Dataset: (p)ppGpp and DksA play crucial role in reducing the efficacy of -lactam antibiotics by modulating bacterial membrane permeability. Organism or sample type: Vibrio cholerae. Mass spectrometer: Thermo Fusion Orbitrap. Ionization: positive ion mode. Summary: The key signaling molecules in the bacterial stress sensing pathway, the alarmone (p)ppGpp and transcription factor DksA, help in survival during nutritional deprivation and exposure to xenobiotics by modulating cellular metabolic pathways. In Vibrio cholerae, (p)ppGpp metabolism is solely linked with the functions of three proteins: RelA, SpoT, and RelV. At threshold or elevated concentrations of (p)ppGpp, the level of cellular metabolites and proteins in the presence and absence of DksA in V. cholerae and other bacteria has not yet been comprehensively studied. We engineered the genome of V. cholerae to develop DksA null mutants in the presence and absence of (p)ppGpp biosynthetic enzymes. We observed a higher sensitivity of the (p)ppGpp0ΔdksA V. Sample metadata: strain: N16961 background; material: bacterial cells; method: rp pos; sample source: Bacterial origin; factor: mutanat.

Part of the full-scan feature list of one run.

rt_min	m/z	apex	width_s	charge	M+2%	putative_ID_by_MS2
4.30	285.0830	2.3e5	5	-	-
4.30	263.0696	1.5e5	7	-	-	C9H15N2O5S+
4.30	307.0649	1.3e5	5	-	-
4.30	153.0407	6.8e4	5	-	-
4.33	597.6784	1.6e6	7	2	-
4.33	608.6694	4.6e5	9	2	-
4.33	619.6604	1.7e5	9	2	-
4.33	616.6516	1.1e5	7	2	-
4.33	609.6574	7.2e4	9	2	-
4.33	630.6515	6.4e4	9	-	-
4.33	624.1337	6.3e4	11	2	-
4.33	627.6431	5.3e4	7	1	-
4.35	455.6203	9.7e4	9	2	-
4.38	276.1080	1.2e6	7	1	-	C11H18NO7+
4.38	573.1905	9.7e5	5	1	-	C22H34N2NaO14+
4.38	298.0899	6.8e5	7	1	-	C11H17NNaO7+
4.38	318.1661	8.0e4	9	1	-	C13H24N3O6+
4.38	502.6652	6.1e4	7	2	-
4.38	314.0637	5.8e4	7	-	-
4.38	321.1657	5.6e4	5	-	-
4.38	437.1768	4.9e4	5	-	-
4.47	166.0864	5.5e6	7	1	-
4.47	120.0810	7.7e5	7	1	-	C8H10N+
4.47	348.1766	5.5e4	9	1	-	C14H26N3O7+
4.53	479.1872	3.2e5	5	1	-
4.53	501.1692	2.4e5	5	-	-
4.53	768.1226	1.0e5	12	1	-	Coenzyme a, C21H36N7O16P3S [M+H]+
4.53	384.7344	5.2e4	7	2	-
4.56	288.1918	1.3e5	7	-	-	C13H26N3O4+
4.56	298.1146	5.8e4	7	-	-
4.59	808.3570	7.8e4	7	-	-
4.59	367.6407	5.4e4	7	2	-
4.62	347.1927	4.2e4	5	-	-
4.65	525.1829	1.6e5	5	1	-
4.65	547.1648	5.1e4	5	1	-
4.68	243.1829	1.3e5	7	2	-
4.68	219.1340	7.4e4	7	-	-
4.74	648.2726	1.5e6	7	-	-	C26H42N5O14+
4.74	537.0992	2.0e5	9	2	-
4.74	548.0904	6.8e4	9	2	-
4.74	233.1496	5.5e4	7	-	-
4.77	261.1445	2.1e5	12	1	-
4.80	260.1605	1.5e5	7	-	-	C11H22N3O4+
4.80	155.0315	1.2e5	5	-	-
4.80	115.0391	5.0e4	12	-	-
4.83	688.1562	2.4e5	7	-	-	C21H35N7O13P2S [M+H]+
4.83	354.0789	1.4e5	5	-	-
4.83	196.0968	6.8e4	5	-	-
4.86	139.1118	2.3e5	300	-	-	C9H15O+
4.86	255.0588	1.0e5	19	1	-	C8H12N2NaO6+
4.86	233.0768	6.4e4	19	1	-	C8H13N2O6+
4.89	302.1963	4.9e5	7	-	-
4.89	229.1547	6.8e4	5	-	-
4.89	175.0900	5.9e4	9	-	-	C7H15N2OS+
4.89	600.3103	5.0e4	7	2	-
4.92	220.1180	2.9e5	5	-	-	pantothenic acid, C9H17NO5 [M+H]+
4.92	242.0999	1.7e5	5	-	-
4.95	233.1496	2.0e5	7	1	-
4.97	671.8518	6.3e4	7	-	-
4.97	247.1288	5.1e4	7	-	-
5.00	243.1829	2.6e5	7	-	-
5.00	261.1445	8.1e4	7	-	-
5.03	332.1817	7.5e4	7	1	-
5.03	135.1016	6.6e4	300	-	-
5.03	456.0461	5.3e4	9	-	-
5.03	318.1661	5.0e4	7	-	-
5.06	149.0026	9.3e4	167	-	-
5.06	360.2130	5.4e4	7	-	-	C16H30N3O6+
5.12	326.1098	2.1e6	7	1	-
5.12	348.0915	2.5e5	5	-	-
5.12	152.0567	8.8e4	5	-	-
5.15	300.1377	5.8e4	7	-	-
5.15	401.7373	4.4e4	5	-	-
5.18	719.3097	2.0e6	7	1	7
5.18	311.0988	1.0e6	5	1	-	C12H15N4O6+
5.18	333.0806	2.6e5	5	-	-	C12H14N4NaO6+
5.18	231.1703	1.6e5	7	-	-
5.18	137.0458	9.8e4	5	-	-
5.21	229.1547	2.1e5	9	1	-
5.27	730.2427	6.2e5	7	1	7
5.27	365.6251	3.9e5	7	2	-
5.27	752.2249	1.3e5	7	1	-
5.27	376.6160	9.6e4	7	2	-
5.27	487.2876	8.7e4	5	-	-
5.27	316.2119	5.5e4	5	-	-
5.30	302.2074	1.2e5	7	1	-
5.30	221.1698	7.5e4	7	-	-
5.33	922.3888	2.3e5	7	1	-	C37H60N7O20+
5.33	487.7615	4.2e4	7	-	-
5.36	505.9183	4.2e4	7	3	-
5.39	162.0761	1.3e5	255	-	-	C6H12NO4+
5.39	134.9965	8.1e4	105	-	-
5.39	132.9583	5.9e4	202	-	-
5.39	125.0390	5.3e4	106	-	-
5.45	205.0973	6.0e5	7	1	-	Tryptophan, C11H12N2O2 [M+H]+
5.45	188.0706	1.9e5	7	-	-
5.48	231.1703	1.2e5	7	-	-
5.48	300.1377	8.9e4	7	-	-	C13H22N3O3S+
5.51	293.1909	5.9e4	7	2	-
5.51	149.0122	5.1e4	73	-	-
5.54	549.0782	7.6e5	7	2	-
5.54	728.2270	2.7e5	7	1	-
5.54	364.6173	9.2e4	7	2	-
5.54	560.0695	7.2e4	7	2	-
5.54	750.2095	4.7e4	7	1	-
5.57	298.0970	1.1e6	5	1	5	5'-methylthioadenosine, C11H15N5O3S [M+H]+
5.57	473.2538	2.0e5	7	2	-
5.63	116.9860	1.8e5	105	-	-
5.63	350.5090	6.7e4	7	-	-
5.63	525.2596	6.1e4	5	-	-
5.63	395.7371	4.7e4	5	-	-
5.66	174.0219	5.0e4	12	-	-
5.69	362.1924	5.1e4	7	-	-
5.74	396.5440	3.5e5	9	2	-
5.74	792.0804	1.1e5	9	1	-
5.74	149.0026	8.9e4	105	-	-
5.74	138.1359	5.1e4	7	-	-
5.77	296.1354	3.5e5	7	-	-
5.77	153.1275	2.0e5	156	-	-
5.80	316.2119	1.4e5	5	-	-	C16H30NO5+
5.80	300.1918	6.5e4	9	1	-	C14H26N3O4+
5.80	73.0650	4.4e4	220	-	-
5.83	231.1704	3.8e5	5	1	-	C11H23N2O3+
5.86	371.2168	3.9e5	9	3	-
5.86	556.3217	9.8e4	9	2	-
5.89	137.1326	4.6e5	225	-	-
5.92	343.7079	5.2e4	9	-	-
5.95	163.9767	7.0e4	191	-	-
6.07	786.1644	1.4e5	7	-	-
6.07	316.2232	7.7e4	7	-	-	C15H30N3O4+
6.10	346.1974	8.0e5	9	1	-
6.25	81.0700	1.2e5	223	-	-
6.25	316.2231	5.8e4	7	-	-	C15H30N3O4+
6.34	245.1860	5.6e4	5	-	-
6.37	125.0390	5.6e4	103	-	-
6.39	447.2093	6.8e4	5	2	-
6.45	417.5494	3.7e5	7	-	-
6.45	418.0511	9.0e4	7	-	-
6.45	428.5404	5.0e4	7	-	-
6.45	834.0913	4.8e4	7	1	-
6.48	138.1359	5.4e4	216	-	-
6.48	665.3176	4.6e4	11	-	-
6.60	457.1120	2.3e5	7	1	-	flavin mononucleotide, C17H21N4O9P [M+H]+
6.60	479.0939	6.2e4	7	-	-
6.66	452.2301	4.6e4	7	3	-
6.72	245.1861	4.5e5	9	1	-
6.72	558.3136	9.4e4	7	1	-	C25H44N5O9+
6.72	662.3180	4.8e4	7	-	-
6.78	414.8971	9.7e4	11	3	-
6.78	541.2801	9.2e4	7	-	-
6.81	392.2181	1.9e5	9	1	-
6.81	745.3861	4.9e4	7	1	-
6.95	359.2290	1.2e5	7	1	-	C16H31N4O5+
6.98	445.2444	6.7e4	7	2	-
6.98	238.0994	5.2e4	5	-	-	C13H16ClNO [M+H]+
7.01	360.1953	5.8e4	14	1	-
7.01	245.1860	4.6e4	12	-	-	C12H25N2O3+
7.13	377.1457	1.5e5	5	1	-	Riboflavin, C17H20N4O6 [M+H]+
7.13	332.2180	1.1e5	9	1	-
7.13	340.2595	7.7e4	7	1	-
7.13	399.1276	5.2e4	5	-	-
7.13	343.7046	5.0e4	9	2	-
7.16	362.2415	6.0e4	7	-	-
7.22	360.2130	7.4e5	7	1	-	C16H30N3O6+
7.25	446.2610	6.9e4	5	-	-
7.28	443.7659	2.8e5	7	2	-
7.34	379.2232	1.3e5	7	2	-
7.37	680.8465	4.5e4	7	-	-
7.43	330.2388	5.8e4	7	-	-
7.46	714.8576	1.5e5	5	2	-
7.49	239.0890	3.2e5	7	-	-
7.49	217.1071	1.7e5	7	1	-	C10H17O5+
7.58	241.0683	1.3e5	7	-	-
7.58	550.3217	1.1e5	5	-	-
7.58	460.7549	5.0e4	7	2	-
7.58	236.1129	4.6e4	7	-	-
7.60	342.2388	5.5e4	11	-	-	C17H32N3O4+
7.63	87.0806	1.0e5	142	-	-
7.63	231.1703	8.9e4	9	-	-	C11H23N2O3+
7.69	513.3192	6.1e4	14	3	-
7.69	385.2412	5.5e4	12	2	-
7.72	771.3996	5.5e4	5	2	-
7.75	360.2130	6.4e4	7	1	-
7.81	111.0805	8.9e4	20	1	-	C7H11O+
7.81	475.3256	8.2e4	5	-	-
7.87	199.0941	9.3e4	9	-	-
7.87	344.2544	5.9e4	7	1	-
7.87	442.2783	4.6e4	9	3	-
7.90	662.9136	8.5e4	11	2	-
7.90	175.0358	4.7e4	20	-	-	C6H11N2S2+
7.90	674.8591	4.4e4	5	2	-
7.99	221.1536	6.9e4	9	-	-	C14H21O2+
8.05	694.3754	4.9e4	7	2	-
8.11	487.2190	1.3e6	7	1	4	C24H31N4O7+
8.11	218.2116	1.0e6	5	1	-
8.11	316.1756	7.6e4	7	-	-	C15H26NO6+
8.11	337.1048	6.0e4	7	-	-
8.11	135.0805	4.7e4	7	-	-
8.14	321.1310	1.1e6	7	1	-
8.14	299.1489	2.5e5	7	-	-	C15H23O6+
8.14	149.0961	9.7e4	7	-	-
8.14	165.0758	9.2e4	7	-	-
8.17	441.3073	4.8e4	9	-	-
8.20	262.2377	1.6e5	5	-	-	C14H32NO3+
8.20	221.1536	6.7e4	30	-	-	C14H21O2+
8.20	142.1227	6.0e4	25	1	-
8.20	521.8291	4.3e4	5	-	-
8.23	304.2483	9.0e4	20	1	-	C16H34NO4+
8.26	185.1149	9.0e5	9	1	-
8.26	163.1329	3.8e5	9	1	-
8.26	107.0704	5.6e4	9	-	-
8.26	593.3658	4.7e4	5	-	-
8.26	89.0598	4.3e4	9	-	-
8.28	103.0755	8.3e4	112	-	-
8.31	223.1304	1.1e5	11	1	-
8.31	223.0941	5.9e4	9	-	-
8.37	211.0941	1.3e5	7	-	-
8.43	217.0471	1.2e5	7	-	-
8.43	729.3960	1.0e5	5	2	-
8.43	306.2639	6.9e4	14	1	-
8.43	163.0390	5.6e4	9	-	-
8.46	118.9791	7.0e4	122	-	-
8.46	197.0784	5.4e4	9	-	-
8.49	163.0754	4.2e4	7	-	-
8.52	132.9583	2.4e5	142	1	-
8.55	996.5002	5.5e4	5	3	-
8.58	164.9845	1.1e5	103	-	-
8.61	134.9966	1.3e5	222	-	-
8.61	150.9689	9.5e4	87	-	-
8.61	83.0857	5.0e4	48	-	-
8.64	221.1536	4.8e4	9	-	-	C14H21O2+
8.70	213.1098	5.5e6	7	1	1
8.70	191.1279	1.9e6	7	1	-	C9H19O4+
8.70	73.0286	4.0e5	7	-	-
8.70	208.1544	3.1e5	7	1	-	C9H22NO4+
8.70	135.0653	1.1e5	7	-	-
8.70	275.0803	9.4e4	7	-	-
8.70	229.0837	6.1e4	7	-	-
8.70	291.0527	6.1e4	5	-	-
8.73	211.1331	1.1e6	7	1	-	C12H19O3+
8.73	233.1150	7.3e5	7	1	-
8.73	423.2355	1.3e5	7	-	-
8.76	271.0941	1.1e5	7	-	-
8.76	249.1122	5.8e4	9	-	-
8.76	225.1099	4.9e4	9	-	-
8.82	257.1359	6.7e4	7	-	-
8.82	923.4615	4.9e4	14	2	-
8.85	288.2534	5.8e4	9	-	-
8.85	923.7120	4.5e4	14	1	-
8.88	246.2429	3.7e6	7	1	-	C14H32NO2+
8.88	237.1097	1.0e5	7	-	-
8.91	290.2690	5.2e5	11	1	-
8.91	244.2271	7.7e4	5	-	-	C14H30NO2+
8.91	304.2483	6.2e4	9	-	-
8.93	750.1883	1.7e5	9	1	-
8.93	117.0911	1.2e5	35	-	-
8.96	202.2165	1.5e5	5	-	-
8.96	240.2015	9.6e4	248	-	-
8.96	227.1253	9.1e4	7	-	-
8.96	233.1512	8.5e4	9	-	-
9.05	297.2400	3.9e5	138	1	-	C16H34NaO3+
9.05	79.0214	1.3e5	206	-	-
9.05	136.0734	5.6e4	147	-	-
9.08	239.1983	6.6e5	248	-	-
9.08	200.2009	1.6e5	5	-	-
9.08	306.2639	5.7e4	7	-	-
9.11	283.2244	2.1e5	138	1	-	C15H32NaO3+
9.11	351.2491	8.2e4	9	1	-
9.14	245.0786	8.7e5	5	1	-
9.14	162.0761	2.7e5	140	-	-	C6H12NO4+
9.14	177.0547	2.4e5	7	-	-
9.14	223.0966	2.3e5	5	-	-
9.14	193.1587	1.2e5	9	1	-	C13H21O+
9.14	233.1512	9.1e4	7	-	-	C13H22NaO2+
9.14	149.0234	7.4e4	9	-	-
9.14	97.1013	4.8e4	20	-	-
9.20	268.1544	2.9e5	5	1	-
9.20	273.1098	2.5e5	5	1	-
9.20	213.1461	9.7e4	7	-	-
9.20	274.2014	5.0e4	5	-	-
9.23	372.2435	1.2e5	7	1	-
9.23	301.1047	8.0e4	7	-	-
9.23	191.1067	4.4e4	14	-	-
9.23	134.0813	4.2e4	105	-	-
9.26	228.1959	8.2e5	7	1	-	C13H26NO2+
9.26	282.2041	6.0e5	7	1	-
9.26	277.1411	5.0e5	7	1	-	C14H22NaO4+
9.26	255.1594	4.6e5	5	1	-	C14H23O4+
9.26	272.1857	2.0e5	5	-	-	C14H26NO4+
9.26	250.1778	1.7e5	7	-	-
9.29	158.1541	5.2e5	7	-	-
9.29	193.1199	1.3e5	7	-	-	C12H17O2+
9.29	180.1359	1.3e5	7	-	-
9.29	247.1305	1.0e5	7	-	-
9.29	171.1380	9.9e4	7	-	-
9.29	279.0934	5.7e4	7	-	-
9.32	409.1624	1.3e6	7	-	-
9.32	404.2070	1.1e6	5	-	-	C22H30NO6+
9.32	195.1379	5.7e4	9	-	-
9.38	274.2742	3.4e7	7	-	-
9.38	318.3005	4.7e6	7	1	-
9.38	362.3264	1.3e5	5	-	-	C20H44NO4+
9.38	353.6396	1.1e5	7	-	-
9.38	706.2719	7.5e4	7	-	-
9.41	649.5261	1.1e6	5	-	-
9.41	272.2585	4.1e5	7	-	-	C16H34NO2+
9.41	482.3241	1.5e5	19	1	7
9.41	334.2951	5.7e4	7	-	-
9.41	235.1693	5.7e4	9	-	-
9.44	376.2596	3.3e7	7	1	3	C21H34N3O3+
9.44	398.2416	1.5e7	9	1	2
9.44	393.2862	1.0e7	9	1	2
9.44	773.4936	6.2e6	5	1	11
9.44	230.2479	3.2e6	5	1	-
9.44	768.5379	2.6e6	5	1	-
9.44	290.2690	2.2e6	7	-	-	C16H36NO3+
9.44	605.4999	8.8e5	5	-	-
9.44	421.3173	5.2e5	11	1	3
9.44	537.3282	3.8e5	7	1	-
9.44	449.3486	3.4e5	9	1	-
9.44	476.1842	3.3e5	5	-	-
9.44	460.2118	2.7e5	5	-	-
9.44	444.2343	2.4e5	5	-	-
9.44	414.2154	1.8e5	7	-	-
9.44	455.3017	1.4e5	7	1	-
9.44	483.2190	1.2e5	5	-	-
9.44	316.2847	1.1e5	5	-	-
9.44	672.4924	8.8e4	7	-	-
9.44	456.1999	7.9e4	5	-	-
9.44	509.3335	7.4e4	7	-	-
9.44	463.3278	6.8e4	7	-	-
9.44	465.3072	6.3e4	7	-	-
9.44	658.4763	5.3e4	7	-	-
9.44	216.6122	4.6e4	5	-	-
9.50	241.1410	4.8e5	7	-	-	C11H22NaO4+
9.50	437.1934	3.9e5	5	-	-
9.50	415.2115	2.6e5	5	-	-
9.50	432.2381	2.0e5	11	1	-
9.50	219.1591	1.4e5	7	-	-	C11H23O4+
9.50	415.3168	4.6e4	9	-	-
9.53	311.1853	2.4e5	5	-	-
9.53	333.1672	1.8e5	5	-	-
9.53	277.1799	1.7e5	5	-	-	C17H25O3+
9.53	251.1278	1.7e5	7	-	-	C14H19O4+
9.53	372.3471	7.2e4	5	-	-
9.55	317.1724	4.1e5	7	1	-
9.55	288.2898	3.2e5	7	1	-
9.55	425.1570	6.4e4	7	-	-
9.58	304.3000	5.0e7	5	1	2	C21H38N [M]+
9.58	583.2552	1.6e5	7	1	-
9.58	295.1905	1.3e5	5	-	-
9.58	371.3156	4.5e4	32	-	-
9.61	267.1568	4.4e4	9	-	-
9.61	170.0965	4.3e4	7	-	-
9.61	249.1462	4.3e4	7	-	-
9.67	437.1936	4.4e6	7	1	-
9.67	432.2383	4.2e6	7	1	-
9.67	415.2117	3.2e6	7	1	-
9.67	576.2801	4.7e5	7	-	-
9.67	149.0961	3.8e5	7	-	-
9.67	460.2693	2.7e5	7	1	-
9.67	249.1849	1.7e5	7	-	-	C16H25O2+
9.70	181.1587	6.8e4	9	-	-
9.73	302.3054	4.2e7	7	1	2
9.73	346.3317	3.1e6	7	1	-
9.73	324.2872	3.1e5	7	-	-
9.73	239.1617	1.9e5	9	1	-
9.73	195.1015	8.3e4	7	-	-
9.73	244.2271	7.7e4	7	-	-
9.73	233.1537	7.6e4	12	-	-
9.76	369.3111	2.4e5	9	1	-	C21H41N2O3+
9.76	300.2899	1.7e5	5	-	-
9.76	318.3154	1.0e5	11	-	-
9.76	256.2999	9.5e4	7	1	-
9.76	293.1747	9.0e4	7	-	-
9.76	315.1565	6.9e4	7	-	-
9.79	258.2792	5.4e6	5	1	-
9.79	318.3002	1.1e5	9	-	-
9.79	272.2947	9.5e4	7	-	-
9.79	228.1958	9.1e4	7	-	-	C13H26NO2+
9.79	251.1256	6.1e4	7	-	-
9.79	286.2741	4.8e4	7	-	-
9.82	392.2544	2.8e5	5	-	-	C21H34N3O4+
9.82	179.1430	1.2e5	18	1	-	C12H19O+
9.82	672.4832	9.0e4	7	1	-
9.82	164.9845	7.4e4	62	-	-
9.82	760.4862	7.3e4	44	1	-
9.82	228.2686	5.9e4	7	-	-
9.82	134.0812	5.4e4	66	-	-
9.82	765.4653	5.4e4	48	1	-
9.85	343.2956	7.8e5	7	1	-	Lauramidopropyl betaine, C19H38N2O3 [M+H]+
9.85	319.0788	4.4e4	7	-	-
9.88	221.1536	5.7e4	21	-	-
9.88	314.3417	4.6e4	7	-	-
9.91	332.3313	2.4e7	5	1	3	C23H42N [M]+
9.91	316.3211	7.7e5	7	1	-	C19H42NO2+
9.91	199.1693	4.8e5	9	1	-	C12H23O2+
9.91	221.1511	4.3e5	5	1	-
9.91	181.1587	1.5e5	7	-	-
9.91	261.1461	9.6e4	5	-	-
